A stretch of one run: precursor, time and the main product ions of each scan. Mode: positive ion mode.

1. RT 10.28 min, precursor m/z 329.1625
117.9556|39.0%
124.0898|100.0%
261.1395|63.4%
283.1542|75.6%
289.1035|97.5%
327.3137|53.6%

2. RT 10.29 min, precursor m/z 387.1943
86.0677|6.1%
98.1038|4.3%
237.1337|3.0%
275.0285|4.3%
284.1532|4.5%
341.1899|26.6%
385.2206|6.1%
385.2554|19.1%
385.2921|13.2%
387.1992|100.0%

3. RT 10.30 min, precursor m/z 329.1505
283.1499|68.5%
327.1966|42.6%
327.2277|100.0%

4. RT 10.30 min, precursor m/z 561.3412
81.0690|4.7%
252.0497|4.2%
283.0843|5.8%
515.3149|24.8%
517.3215|7.4%
559.2444|4.7%
559.3153|11.0%
559.3796|100.0%
559.5182|27.3%

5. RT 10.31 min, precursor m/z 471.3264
256.2616|7.4%
316.2969|6.4%
386.9834|7.0%
411.9224|12.8%
423.3680|11.9%
424.3475|6.7%
430.9640|8.3%
437.0393|10.3%
469.2427|15.4%
471.3308|100.0%

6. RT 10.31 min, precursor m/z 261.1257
84.1177|85.3%
90.9768|85.3%
91.9830|100.0%
147.0157|70.6%
173.0481|58.8%
215.0659|85.3%

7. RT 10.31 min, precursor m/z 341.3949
163.0011|13.1%
172.9824|8.5%
181.1812|6.2%
316.9800|7.0%
320.1371|10.4%
339.3495|8.9%
341.3980|100.0%

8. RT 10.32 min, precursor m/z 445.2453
207.0280|3.1%
311.1790|5.0%
341.1929|3.6%
353.2357|3.4%
399.2360|9.9%
400.2556|5.5%
401.1293|3.1%
442.4445|3.7%
443.3019|27.9%
445.2436|100.0%

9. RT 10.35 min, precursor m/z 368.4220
123.1214|10.1%
148.1264|6.1%
162.1391|8.8%
164.1496|7.4%
173.1305|8.8%
187.1479|8.0%
190.1663|6.1%
217.1944|8.2%
270.3044|10.9%
368.4261|100.0%

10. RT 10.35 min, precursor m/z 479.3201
98.9853|18.6%
124.9381|8.8%
207.0992|6.9%
245.0146|5.3%
310.9727|4.9%
413.9687|6.2%
421.1942|5.7%
437.2824|5.8%
477.3085|6.7%
479.3234|100.0%

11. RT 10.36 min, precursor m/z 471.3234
107.0831|100.0%
165.0912|55.8%
284.1802|67.4%
298.9297|74.4%
330.1315|48.8%
400.9804|62.8%
428.9622|67.4%
458.2172|79.1%
468.2288|51.2%
469.4374|76.8%

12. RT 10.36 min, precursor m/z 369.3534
93.0720|15.4%
95.0863|35.8%
107.9409|24.1%
135.1149|17.3%
149.1363|40.1%
230.2046|14.8%
300.9719|21.6%
304.9634|19.8%
367.1995|25.9%
369.3547|100.0%

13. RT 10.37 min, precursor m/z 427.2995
121.1012|14.5%
165.0972|6.8%
223.1471|9.6%
232.9793|6.4%
259.2360|9.0%
289.0978|6.8%
316.1109|6.8%
360.9884|10.0%
365.1749|9.3%
427.3044|100.0%

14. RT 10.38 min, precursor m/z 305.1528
138.9028|5.3%
155.0070|8.6%
175.0321|9.5%
212.2426|6.5%
236.9940|10.4%
285.2368|6.2%
303.1025|5.0%
303.1320|5.6%
303.2375|5.3%
305.1572|100.0%

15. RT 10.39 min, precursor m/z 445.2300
87.0444|22.9%
123.0197|36.4%
233.1938|29.2%
342.2146|22.9%
387.8528|25.0%
399.2349|37.5%
400.2383|25.0%
425.2946|34.4%
443.2532|37.5%
443.3165|100.0%

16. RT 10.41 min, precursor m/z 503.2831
121.0252|6.0%
168.0791|4.6%
275.8840|5.8%
437.1930|4.9%
457.2721|10.2%
457.9669|4.8%
460.9954|4.4%
501.3449|7.7%
501.3745|7.8%
503.2845|100.0%

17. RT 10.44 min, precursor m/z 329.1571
158.9658|5.0%
244.9715|4.8%
283.1460|11.9%
312.3284|6.2%
329.1577|100.0%

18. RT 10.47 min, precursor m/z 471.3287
132.9870|4.3%
163.0099|6.0%
167.0686|5.8%
337.2380|5.8%
381.3287|4.7%
425.3204|3.9%
469.3110|7.2%
471.3297|100.0%

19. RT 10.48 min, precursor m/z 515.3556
132.9873|4.8%
158.9629|3.6%
222.9722|5.7%
228.0632|6.0%
237.1415|3.7%
345.2499|3.9%
398.3851|4.3%
445.2431|3.7%
512.9950|7.1%
515.3516|100.0%

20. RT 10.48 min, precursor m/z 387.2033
152.1238|4.8%
165.0904|3.3%
205.1165|3.6%
329.1779|3.5%
340.3587|3.8%
341.1962|10.3%
345.2105|3.8%
371.2324|3.3%
385.2607|14.9%
387.1998|100.0%

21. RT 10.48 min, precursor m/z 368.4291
132.9866|5.5%
149.0608|3.4%
257.2265|4.8%
302.7721|3.6%
366.4016|8.2%
368.4260|100.0%

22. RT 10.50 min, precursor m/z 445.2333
80.9476|13.9%
268.1967|18.4%
342.1973|15.2%
353.2335|17.7%
383.2729|17.7%
399.2391|31.0%
400.2405|36.7%
443.3031|100.0%
443.3343|67.7%
443.3724|22.1%

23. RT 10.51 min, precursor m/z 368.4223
104.9921|4.1%
120.0890|2.9%
173.1306|3.9%
215.1828|3.6%
281.0600|3.4%
284.2168|3.4%
306.1711|4.6%
366.2088|3.1%
366.4148|8.5%
368.4274|100.0%

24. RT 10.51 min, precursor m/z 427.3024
124.1204|4.3%
165.0844|5.7%
172.9442|6.4%
175.1437|5.5%
203.1067|6.0%
359.0161|5.1%
425.1550|4.7%
425.1837|4.7%
425.3599|6.4%
427.3053|100.0%

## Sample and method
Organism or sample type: Homo sapiens
MS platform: maXis
Study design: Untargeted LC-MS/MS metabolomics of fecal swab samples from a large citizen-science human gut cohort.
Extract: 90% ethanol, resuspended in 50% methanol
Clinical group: unhealthy (not otherwise specified)
Material: feces
Dataset: AmericanGut3K dataset
Tags: Fecal
Repository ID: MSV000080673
